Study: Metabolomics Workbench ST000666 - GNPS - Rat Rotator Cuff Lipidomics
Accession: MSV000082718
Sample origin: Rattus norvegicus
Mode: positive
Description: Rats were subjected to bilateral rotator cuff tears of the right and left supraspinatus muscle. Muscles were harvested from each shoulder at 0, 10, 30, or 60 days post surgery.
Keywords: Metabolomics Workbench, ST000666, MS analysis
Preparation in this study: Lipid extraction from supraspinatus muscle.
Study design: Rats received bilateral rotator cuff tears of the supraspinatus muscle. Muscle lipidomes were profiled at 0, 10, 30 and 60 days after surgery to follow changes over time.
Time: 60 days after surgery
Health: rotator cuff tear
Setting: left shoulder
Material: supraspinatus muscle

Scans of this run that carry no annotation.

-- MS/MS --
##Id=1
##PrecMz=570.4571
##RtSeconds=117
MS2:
- 570.453(51)
- 553.437(10)
- 512.361(100)
- 512.321(6)
- 511.358(13)
- 511.275(6)
- 502.386(4)
- 502.323(25)
- 502.294(8)
- 502.200(5)
- 494.345(8)
- 447.338(6)
- 447.303(2)
- 447.281(4)
- 443.252(7)
- 414.358(27)
- 411.346(2)
- 411.052(6)
- 409.326(14)
- 403.290(5)
- 376.320(10)
- 371.228(11)
- 371.052(8)
- 307.233(3)
- 293.212(2)
- 253.089(3)
- 217.017(10)
- 195.036(7)
- 186.078(5)
- 185.076(9)
- 184.072(14)
- 177.115(5)
- 133.089(3)
- 105.107(2)
- 104.108(4)
- 89.062(2)

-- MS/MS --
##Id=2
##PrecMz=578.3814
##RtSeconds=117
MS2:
- 578.382(27)
- 570.459(61)
- 570.421(4)
- 570.406(4)
- 570.355(16)
- 570.276(3)
- 570.181(8)
- 570.165(2)
- 560.325(4)
- 553.429(15)
- 512.363(100)
- 511.360(16)
- 511.283(7)
- 511.168(7)
- 502.363(2)
- 502.336(8)
- 502.318(2)
- 494.350(9)
- 492.343(2)
- 447.292(2)
- 443.252(11)
- 437.324(4)
- 435.280(2)
- 414.358(13)
- 411.040(3)
- 409.331(11)
- 409.317(2)
- 376.322(7)
- 371.229(13)
- 271.264(2)
- 243.155(3)
- 217.015(5)
- 186.076(8)
- 185.075(4)
- 184.073(36)
- 177.113(2)

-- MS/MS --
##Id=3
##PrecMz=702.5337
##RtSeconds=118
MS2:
- 702.535(55)
- 685.518(4)
- 685.496(4)
- 660.541(1)
- 660.517(9)
- 660.422(74)
- 660.353(4)
- 643.497(1)
- 622.477(3)
- 622.407(100)
- 622.323(5)
- 619.183(2)
- 600.303(1)
- 578.387(7)
- 578.315(2)
- 570.471(6)
- 570.454(10)
- 570.362(1)
- 570.338(1)
- 564.354(2)
- 553.445(2)
- 512.381(1)
- 512.359(13)
- 511.357(3)
- 511.267(3)
- 510.344(1)
- 496.325(1)
- 477.367(2)
- 414.358(2)
- 369.197(1)
- 271.263(2)
- 185.075(2)
- 184.073(39)
- 177.112(3)
- 175.096(1)
- 89.060(2)

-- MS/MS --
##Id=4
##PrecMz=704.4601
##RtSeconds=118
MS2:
- 704.450(10)
- 702.537(19)
- 702.455(2)
- 702.422(7)
- 685.514(3)
- 660.506(2)
- 660.422(13)
- 660.373(2)
- 646.404(10)
- 622.404(17)
- 616.172(1)
- 578.378(1)
- 570.463(2)
- 512.363(2)
- 511.360(1)
- 510.355(100)
- 508.738(1)
- 492.343(4)
- 184.072(19)
- 104.107(1)

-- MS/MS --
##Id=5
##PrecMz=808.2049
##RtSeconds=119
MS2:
- 808.211(93)
- 805.647(1)
- 790.492(1)
- 748.345(1)
- 746.563(19)
- 746.457(31)
- 746.401(5)
- 746.318(1)
- 729.524(1)
- 728.447(1)
- 710.441(1)
- 704.537(1)
- 704.455(6)
- 704.387(10)
- 702.534(5)
- 702.424(3)
- 660.522(1)
- 660.419(2)
- 660.378(1)
- 648.274(1)
- 646.415(4)
- 646.392(2)
- 622.415(2)
- 616.181(5)
- 614.181(100)
- 572.151(2)
- 560.295(1)
- 555.167(2)
- 510.354(45)
- 492.345(3)
- 184.074(6)

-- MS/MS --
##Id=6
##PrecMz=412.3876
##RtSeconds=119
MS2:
- 412.388(21)
- 402.358(89)
- 402.316(2)
- 402.244(1)
- 336.359(1)
- 336.326(25)
- 319.304(9)
- 319.288(8)
- 301.292(5)
- 283.263(100)
- 274.971(3)
- 218.022(1)
- 217.016(3)
- 59.064(38)

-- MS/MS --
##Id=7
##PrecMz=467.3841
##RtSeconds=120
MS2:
- 467.385(11)
- 438.377(3)
- 438.296(100)
- 421.371(1)
- 421.356(1)
- 420.285(14)
- 412.390(3)
- 412.354(2)
- 402.360(10)
- 395.263(2)
- 364.259(2)
- 336.323(3)
- 284.296(15)
- 283.277(1)
- 283.261(9)
- 266.283(33)
- 239.149(2)
- 184.072(1)
- 59.063(7)

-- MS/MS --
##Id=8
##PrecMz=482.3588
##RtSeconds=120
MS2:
- 482.359(100)
- 480.837(3)
- 467.382(9)
- 467.339(2)
- 467.267(2)
- 467.223(2)
- 465.384(2)
- 465.369(4)
- 438.377(1)
- 438.361(1)
- 438.296(54)
- 421.351(1)
- 420.307(1)
- 420.286(5)
- 412.386(3)
- 402.367(4)
- 402.353(2)
- 395.250(2)
- 364.264(4)
- 336.354(1)
- 336.315(1)
- 319.284(1)
- 284.298(6)
- 284.272(1)
- 283.275(1)
- 283.260(3)
- 283.173(6)
- 266.285(17)
- 184.074(7)
- 177.113(1)
- 166.064(1)
- 124.999(1)
- 104.108(9)
- 86.099(1)
- 60.089(1)
- 59.064(1)

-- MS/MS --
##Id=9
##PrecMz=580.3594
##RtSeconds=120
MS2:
- 580.358(100)
- 578.521(1)
- 548.366(25)
- 548.310(64)
- 546.569(1)
- 530.355(2)
- 522.351(1)
- 492.343(10)
- 492.280(2)
- 489.234(14)
- 482.427(1)
- 482.359(11)
- 465.379(1)
- 447.280(1)
- 439.341(2)
- 439.300(1)
- 438.304(3)
- 438.285(1)
- 433.200(2)
- 402.367(1)
- 392.286(1)
- 390.280(1)
- 363.170(1)
- 313.265(1)
- 266.285(1)
- 195.034(1)
- 184.073(42)

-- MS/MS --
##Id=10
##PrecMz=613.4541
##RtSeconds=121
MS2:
- 613.452(23)
- 608.321(100)
- 580.358(25)
- 548.374(3)
- 548.304(15)
- 492.276(6)
- 489.227(3)
- 463.215(4)
- 433.199(4)
- 236.980(1)
- 184.073(3)
- 180.957(1)
- 162.948(1)
- 104.108(2)

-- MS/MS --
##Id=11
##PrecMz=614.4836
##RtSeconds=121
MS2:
- 614.479(100)
- 612.541(2)
- 608.388(6)
- 608.321(75)
- 597.458(15)
- 595.553(1)
- 580.402(1)
- 580.360(20)
- 555.162(4)
- 554.341(1)
- 554.316(1)
- 548.376(1)
- 548.355(2)
- 548.304(15)
- 532.340(9)
- 511.231(2)
- 492.341(1)
- 492.275(10)
- 489.228(4)
- 473.257(2)
- 465.372(1)
- 463.215(5)
- 451.213(2)
- 433.203(1)
- 415.252(3)
- 315.291(2)
- 271.265(3)
- 221.136(2)
- 177.112(3)
- 133.086(1)
- 105.111(1)
- 104.108(3)
- 89.061(1)

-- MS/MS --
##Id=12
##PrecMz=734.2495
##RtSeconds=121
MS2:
- 734.257(3)
- 674.226(11)
- 646.405(100)
- 646.278(5)
- 646.168(1)
- 644.369(2)
- 616.174(50)
- 614.484(17)
- 614.349(1)
- 614.200(2)
- 614.177(6)
- 613.475(1)
- 613.449(3)
- 608.320(7)
- 597.448(2)
- 586.293(2)
- 580.364(3)
- 557.163(1)
- 548.309(2)
- 532.329(2)
- 184.073(25)

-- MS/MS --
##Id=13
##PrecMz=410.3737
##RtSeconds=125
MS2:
- 410.374(100)
- 372.348(21)
- 372.062(1)
- 369.209(1)
- 352.321(3)
- 335.298(1)
- 283.263(23)
- 149.023(3)
- 59.064(56)

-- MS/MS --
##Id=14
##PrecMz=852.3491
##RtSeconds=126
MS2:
- 852.351(100)
- 849.665(1)
- 834.516(1)
- 834.468(1)
- 816.485(1)
- 658.224(4)
- 634.150(2)
- 633.134(1)
- 616.177(12)
- 604.135(1)
- 577.150(1)
- 557.156(1)
- 410.373(29)
- 410.286(1)
- 372.347(1)
- 352.318(1)
- 184.074(1)

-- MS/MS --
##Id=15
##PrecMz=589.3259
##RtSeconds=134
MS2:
- 589.325(57)
- 562.355(3)
- 548.279(2)
- 531.295(3)
- 531.190(2)
- 529.153(2)
- 529.096(3)
- 507.204(2)
- 506.360(2)
- 491.215(2)
- 489.227(2)
- 482.441(1)
- 482.405(100)
- 482.359(14)
- 482.313(8)
- 468.162(3)
- 465.382(76)
- 464.313(61)
- 446.305(10)
- 438.383(2)
- 421.355(7)
- 421.247(1)
- 395.291(1)
- 395.255(1)
- 395.074(38)
- 341.302(5)
- 310.313(7)
- 292.299(5)
- 283.175(24)
- 219.055(8)
- 201.045(12)
- 195.034(1)
- 184.076(4)
- 177.117(4)
- 151.077(1)
- 59.063(7)

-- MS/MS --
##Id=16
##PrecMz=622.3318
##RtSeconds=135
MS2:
- 622.337(16)
- 604.353(1)
- 604.031(1)
- 564.464(4)
- 564.372(43)
- 562.600(2)
- 546.358(1)
- 524.372(100)
- 506.357(7)
- 506.292(2)
- 481.349(4)
- 463.347(3)
- 459.214(1)
- 446.034(1)
- 427.020(2)
- 423.331(1)
- 364.257(6)
- 341.303(4)
- 266.297(2)
- 201.111(2)
- 201.076(2)
- 185.080(1)
- 184.073(54)

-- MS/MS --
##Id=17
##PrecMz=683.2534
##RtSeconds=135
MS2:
- 683.249(100)
- 662.437(84)
- 662.346(2)
- 623.189(2)
- 623.043(1)
- 622.404(20)
- 622.347(9)
- 622.051(2)
- 604.356(3)
- 564.422(2)
- 564.401(2)
- 564.365(10)
- 564.324(3)
- 524.370(28)
- 521.381(3)
- 506.366(2)
- 481.356(1)
- 481.348(2)
- 463.341(3)
- 463.036(2)
- 459.041(2)
- 446.023(1)
- 445.022(56)
- 427.011(56)
- 423.310(1)
- 384.960(2)
- 364.260(1)
- 360.932(2)
- 342.917(7)
- 341.302(1)
- 324.908(7)
- 269.002(2)
- 250.991(2)
- 232.983(4)
- 184.073(27)
- 146.872(2)

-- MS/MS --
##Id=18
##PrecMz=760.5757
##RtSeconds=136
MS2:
- 760.576(100)
- 758.176(1)
- 743.547(6)
- 718.562(4)
- 718.528(1)
- 718.459(32)
- 701.498(1)
- 701.378(1)
- 700.412(1)
- 700.222(1)
- 683.425(1)
- 683.255(13)
- 676.150(1)
- 662.441(5)
- 660.437(1)
- 658.338(1)
- 658.202(1)
- 653.475(1)
- 646.408(1)
- 622.413(2)
- 622.342(1)
- 577.409(1)
- 564.378(1)
- 547.332(1)
- 524.370(12)
- 487.070(1)
- 481.376(1)
- 445.022(9)
- 427.012(3)
- 397.233(1)
- 353.220(1)
- 329.304(1)
- 285.279(1)
- 184.073(12)
- 177.111(2)
- 133.088(1)

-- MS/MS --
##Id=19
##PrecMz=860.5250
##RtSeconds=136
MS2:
- 860.528(100)
- 857.801(1)
- 842.517(8)
- 824.512(3)
- 760.579(65)
- 760.472(11)
- 760.414(1)
- 760.391(1)
- 760.345(1)
- 760.247(1)
- 743.550(7)
- 718.568(1)
- 718.543(1)
- 718.463(5)
- 718.439(2)
- 718.415(1)
- 718.342(1)
- 683.245(4)
- 662.431(1)
- 524.369(3)
- 478.330(2)
- 445.022(2)
- 353.219(1)
- 184.073(15)

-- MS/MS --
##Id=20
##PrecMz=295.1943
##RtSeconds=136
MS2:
- 295.195(100)
- 277.260(2)
- 253.162(3)
- 243.130(2)
- 237.116(1)
- 237.083(68)
- 215.099(1)
- 196.036(2)
- 195.035(68)
- 161.136(1)
- 153.059(1)
- 134.979(2)
- 116.969(12)
- 101.110(6)
- 84.085(1)
- 72.962(1)
- 71.954(2)
- 59.063(3)
- 56.968(3)

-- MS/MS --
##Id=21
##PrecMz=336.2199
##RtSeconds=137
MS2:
- 336.221(5)
- 331.217(12)
- 327.222(2)
- 313.205(100)
- 312.220(3)
- 295.194(49)
- 295.147(1)
- 295.133(1)
- 277.265(1)
- 237.083(29)
- 234.911(2)
- 195.036(27)
- 192.074(2)

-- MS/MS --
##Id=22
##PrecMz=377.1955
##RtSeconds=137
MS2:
- 355.250(3)
- 354.234(3)
- 353.231(3)
- 336.289(1)
- 336.263(2)
- 336.222(10)
- 331.218(14)
- 313.206(100)
- 313.170(2)
- 295.194(71)
- 294.272(4)
- 274.976(3)
- 256.966(6)
- 243.127(1)
- 237.083(8)
- 195.122(2)
- 195.037(4)
- 89.064(1)

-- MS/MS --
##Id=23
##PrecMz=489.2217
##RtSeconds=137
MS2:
- 489.224(43)
- 395.241(3)
- 395.204(2)
- 377.325(8)
- 377.299(5)
- 377.267(27)
- 377.228(1)
- 377.197(13)
- 373.269(2)
- 355.259(3)
- 355.243(1)
- 354.230(3)
- 353.230(2)
- 345.232(1)
- 336.228(5)
- 336.209(1)
- 336.190(1)
- 331.235(1)
- 331.214(10)
- 327.222(4)
- 313.205(100)
- 295.195(32)
- 294.273(1)
- 294.192(1)
- 294.158(1)
- 274.975(6)
- 269.003(2)
- 250.993(10)
- 237.082(2)
- 232.982(10)
- 195.122(1)
- 195.038(1)
- 148.888(4)
- 146.872(2)
- 59.067(1)

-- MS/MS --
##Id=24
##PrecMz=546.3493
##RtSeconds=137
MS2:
- 546.347(100)
- 505.210(2)
- 496.447(5)
- 496.409(11)
- 496.362(11)
- 496.337(25)
- 489.224(30)
- 489.187(1)
- 487.278(17)
- 487.251(2)
- 479.395(4)
- 478.331(2)
- 429.182(3)
- 377.263(10)
- 377.217(4)
- 355.256(2)
- 341.304(8)
- 336.231(1)
- 336.213(2)
- 327.229(2)
- 313.269(2)
- 313.204(25)
- 306.108(2)
- 295.195(9)
- 287.014(3)
- 283.173(8)
- 274.977(1)
- 269.005(10)
- 258.106(1)
- 251.000(2)
- 250.988(2)
- 239.002(2)
- 195.034(6)
- 184.086(2)
- 184.072(9)
- 146.981(13)

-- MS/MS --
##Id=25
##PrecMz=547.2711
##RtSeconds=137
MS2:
- 496.423(20)
- 496.381(3)
- 496.338(38)
- 496.235(3)
- 489.275(3)
- 489.224(100)
- 488.315(3)
- 488.282(18)
- 487.278(72)
- 487.029(10)
- 478.338(10)
- 445.023(15)
- 429.036(4)
- 427.016(14)
- 411.169(2)
- 377.266(7)
- 363.290(2)
- 355.250(2)
- 342.926(3)
- 342.300(5)
- 341.305(24)
- 339.278(3)
- 331.225(3)
- 313.205(35)
- 306.108(6)
- 295.199(11)
- 291.037(5)
- 283.178(14)
- 269.004(15)
- 250.989(13)
- 239.102(2)
- 232.984(16)
- 196.037(3)
- 195.035(19)
- 184.072(9)
- 146.981(8)

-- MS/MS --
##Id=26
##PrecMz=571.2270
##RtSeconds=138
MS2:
- 571.220(24)
- 547.352(51)
- 547.272(24)
- 546.351(100)
- 546.220(5)
- 511.202(65)
- 511.155(5)
- 507.227(5)
- 498.147(5)
- 496.415(12)
- 496.372(5)
- 496.342(25)
- 489.222(97)
- 488.291(7)
- 488.274(5)
- 487.278(31)
- 487.030(11)
- 445.018(18)
- 427.012(4)
- 387.125(4)
- 377.321(8)
- 377.263(7)
- 360.930(3)
- 342.921(8)
- 342.313(4)
- 341.306(11)
- 332.998(4)
- 314.986(21)
- 313.205(11)
- 306.114(4)
- 287.015(5)
- 269.005(19)
- 250.993(12)
- 217.019(7)
- 195.035(16)
- 184.073(4)

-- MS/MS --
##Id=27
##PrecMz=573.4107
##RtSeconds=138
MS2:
- 573.413(47)
- 571.462(16)
- 571.383(7)
- 571.352(4)
- 571.325(5)
- 571.260(5)
- 571.218(34)
- 571.175(8)
- 571.154(6)
- 547.356(34)
- 547.280(5)
- 547.266(10)
- 546.358(52)
- 513.227(8)
- 513.198(8)
- 513.130(8)
- 513.109(5)
- 511.204(100)
- 498.148(5)
- 496.330(9)
- 489.257(6)
- 489.221(69)
- 488.285(7)
- 487.282(21)
- 487.270(8)
- 471.193(17)
- 453.182(25)
- 445.027(10)
- 377.307(7)
- 377.278(6)
- 377.257(5)
- 314.983(10)
- 313.202(6)
- 269.004(9)
- 217.015(7)
- 195.036(22)

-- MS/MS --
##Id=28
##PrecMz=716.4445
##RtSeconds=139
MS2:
- 716.452(23)
- 714.284(2)
- 699.525(23)
- 680.392(3)
- 678.503(6)
- 678.433(100)
- 678.316(2)
- 678.172(8)
- 676.302(3)
- 660.417(5)
- 660.132(2)
- 656.159(2)
- 656.128(2)
- 637.187(2)
- 618.178(48)
- 617.173(7)
- 616.178(4)
- 573.407(6)
- 573.379(3)
- 546.352(6)
- 511.196(5)
- 503.302(3)
- 496.420(2)
- 489.216(2)
- 484.121(4)
- 471.196(2)
- 469.228(2)
- 453.183(4)
- 386.225(4)
- 341.306(2)
- 329.303(2)
- 285.279(3)
- 221.137(2)
- 184.073(19)
- 177.110(5)
- 133.085(2)

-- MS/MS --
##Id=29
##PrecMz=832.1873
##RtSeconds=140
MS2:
- 832.187(48)
- 814.544(1)
- 656.169(10)
- 650.436(100)
- 650.141(4)
- 638.157(2)
- 594.169(3)
- 521.140(2)
- 184.073(13)

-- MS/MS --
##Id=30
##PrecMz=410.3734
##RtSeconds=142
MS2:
- 410.373(60)
- 393.358(2)
- 393.235(4)
- 371.288(3)
- 371.257(2)
- 371.231(5)
- 371.054(100)
- 369.895(1)
- 355.070(2)
- 353.041(7)
- 329.008(20)
- 315.250(6)
- 314.979(4)
- 311.020(1)
- 310.994(17)
- 292.980(1)
- 286.968(1)
- 279.159(2)
- 271.939(1)
- 268.949(12)
- 259.200(1)
- 252.957(1)
- 234.993(3)
- 195.035(75)
- 184.856(4)
- 184.075(1)
- 182.838(2)
- 167.031(2)
- 159.018(2)
- 149.023(29)
- 133.084(1)
- 115.075(1)
- 113.133(2)
- 71.088(1)
- 59.064(65)
- 57.074(1)

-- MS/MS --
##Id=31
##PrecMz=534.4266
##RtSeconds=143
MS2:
- 534.424(85)
- 482.405(35)
- 482.360(8)
- 482.321(68)
- 482.263(1)
- 482.188(3)
- 478.324(1)
- 474.107(3)
- 465.388(3)
- 465.362(4)
- 464.300(4)
- 458.364(1)
- 447.291(1)
- 410.372(40)
- 371.075(3)
- 371.067(5)
- 371.052(12)
- 360.338(2)
- 353.038(2)
- 341.304(100)
- 340.263(2)
- 339.221(1)
- 329.011(5)
- 310.310(5)
- 285.271(4)
- 283.174(21)
- 279.150(4)
- 239.144(2)
- 195.038(7)
- 184.075(3)
- 59.063(33)

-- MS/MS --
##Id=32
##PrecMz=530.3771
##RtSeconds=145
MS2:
- 530.376(36)
- 527.441(3)
- 527.376(100)
- 526.383(2)
- 525.728(2)
- 524.369(42)
- 509.368(10)
- 507.368(1)
- 506.356(21)
- 471.306(13)
- 447.286(3)
- 427.269(1)
- 341.301(8)
- 187.082(1)
- 186.077(8)
- 185.075(6)
- 184.073(28)
- 104.107(1)

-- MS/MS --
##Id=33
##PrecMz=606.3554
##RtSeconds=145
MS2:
- 606.362(48)
- 584.469(100)
- 584.341(3)
- 567.448(27)
- 566.405(2)
- 566.363(5)
- 566.336(8)
- 562.322(40)
- 548.331(9)
- 546.347(2)
- 546.324(2)
- 530.369(8)
- 527.382(11)
- 526.375(76)
- 525.372(14)
- 524.372(3)
- 524.353(4)
- 508.362(3)
- 508.322(2)
- 507.354(2)
- 506.366(2)
- 503.252(5)
- 471.297(4)
- 425.327(15)
- 392.294(3)
- 372.062(4)
- 371.222(4)
- 371.050(2)
- 329.306(3)
- 327.202(2)
- 285.274(2)
- 186.078(2)
- 185.074(4)
- 184.073(9)
- 177.111(3)
- 104.105(3)

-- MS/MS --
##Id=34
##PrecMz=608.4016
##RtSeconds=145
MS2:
- 606.482(5)
- 606.423(4)
- 606.357(94)
- 606.269(3)
- 588.352(4)
- 584.470(100)
- 567.449(29)
- 566.374(5)
- 566.343(14)
- 562.326(43)
- 550.388(5)
- 550.346(3)
- 548.337(10)
- 546.337(7)
- 527.380(15)
- 526.410(5)
- 526.377(64)
- 526.344(4)
- 525.373(8)
- 524.364(5)
- 508.363(10)
- 508.322(11)
- 506.363(3)
- 505.268(4)
- 503.252(7)
- 487.279(6)
- 467.364(7)
- 467.335(6)
- 425.330(16)
- 412.052(6)
- 371.228(5)
- 341.303(4)
- 217.018(4)
- 185.078(3)
- 184.073(77)
- 104.108(3)

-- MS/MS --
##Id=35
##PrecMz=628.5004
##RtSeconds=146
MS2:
- 628.493(87)
- 622.406(62)
- 622.339(100)
- 622.040(4)
- 611.473(13)
- 608.392(16)
- 608.298(1)
- 606.363(4)
- 584.472(4)
- 584.443(1)
- 568.348(1)
- 567.437(1)
- 566.377(1)
- 563.263(1)
- 562.314(9)
- 546.352(8)
- 526.379(5)
- 506.292(8)
- 503.244(6)
- 487.281(4)
- 477.231(5)
- 465.230(2)
- 447.227(3)
- 415.252(2)
- 285.284(1)
- 184.073(20)
- 177.114(2)
- 162.946(1)
- 133.087(2)
- 104.107(4)
- 89.059(1)

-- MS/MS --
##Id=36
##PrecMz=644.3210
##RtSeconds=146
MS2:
- 644.323(21)
- 628.492(100)
- 628.406(2)
- 628.354(10)
- 628.284(2)
- 622.406(41)
- 622.335(58)
- 611.475(17)
- 608.393(12)
- 606.373(2)
- 585.308(5)
- 584.471(3)
- 570.347(3)
- 568.332(2)
- 562.313(8)
- 562.289(2)
- 546.352(17)
- 541.224(8)
- 541.207(4)
- 526.377(2)
- 506.313(2)
- 506.287(4)
- 503.366(2)
- 503.238(2)
- 487.276(7)
- 477.224(2)
- 465.241(2)
- 461.322(4)
- 447.204(3)
- 415.250(4)
- 341.304(2)
- 329.304(3)
- 285.273(3)
- 262.080(4)
- 184.073(6)
- 177.117(2)

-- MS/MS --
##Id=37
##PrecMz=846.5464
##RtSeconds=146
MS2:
- 846.545(100)
- 843.919(1)
- 828.552(4)
- 828.527(6)
- 828.486(3)
- 810.521(2)
- 652.133(3)
- 644.468(2)
- 644.391(17)
- 644.313(14)
- 628.551(1)
- 628.532(3)
- 628.497(48)
- 628.376(1)
- 628.346(3)
- 627.266(1)
- 626.380(1)
- 622.406(22)
- 622.339(21)
- 611.470(7)
- 608.435(2)
- 608.390(1)
- 608.377(1)
- 606.378(1)
- 585.313(2)
- 563.260(1)
- 562.314(3)
- 546.372(3)
- 546.343(5)
- 541.224(4)
- 506.292(5)
- 487.276(5)
- 477.228(1)
- 461.321(2)
- 262.089(2)
- 184.073(15)

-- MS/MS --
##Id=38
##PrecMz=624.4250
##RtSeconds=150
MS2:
- 622.433(4)
- 606.378(15)
- 588.359(12)
- 581.310(4)
- 581.208(6)
- 566.380(8)
- 566.347(14)
- 565.247(4)
- 564.315(9)
- 563.192(6)
- 562.323(8)
- 562.305(5)
- 526.288(18)
- 524.369(5)
- 520.275(5)
- 520.198(3)
- 508.309(3)
- 508.283(4)
- 483.363(14)
- 482.344(3)
- 465.353(4)
- 465.231(8)
- 461.263(4)
- 447.355(4)
- 447.221(4)
- 436.306(6)
- 425.345(3)
- 425.326(7)
- 392.293(6)
- 372.057(3)
- 341.307(18)
- 296.943(3)
- 186.077(17)
- 185.076(35)
- 184.072(100)
- 59.064(4)

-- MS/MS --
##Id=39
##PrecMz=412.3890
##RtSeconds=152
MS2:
- 412.388(45)
- 394.374(2)
- 394.337(6)
- 371.227(8)
- 366.337(4)
- 352.221(3)
- 293.000(1)
- 269.005(2)
- 256.263(100)
- 256.175(3)
- 239.136(2)
- 232.980(2)
- 218.022(12)
- 217.029(3)
- 217.016(9)
- 215.000(1)
- 214.160(1)
- 184.071(4)
- 172.987(1)
- 163.077(2)
- 59.064(79)

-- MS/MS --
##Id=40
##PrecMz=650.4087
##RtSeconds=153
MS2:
- 580.359(36)
- 580.287(5)
- 562.348(4)
- 540.446(22)
- 523.419(10)
- 520.269(9)
- 482.322(10)
- 477.228(7)
- 464.311(2)
- 439.342(46)
- 341.306(4)
- 327.203(2)
- 184.073(100)
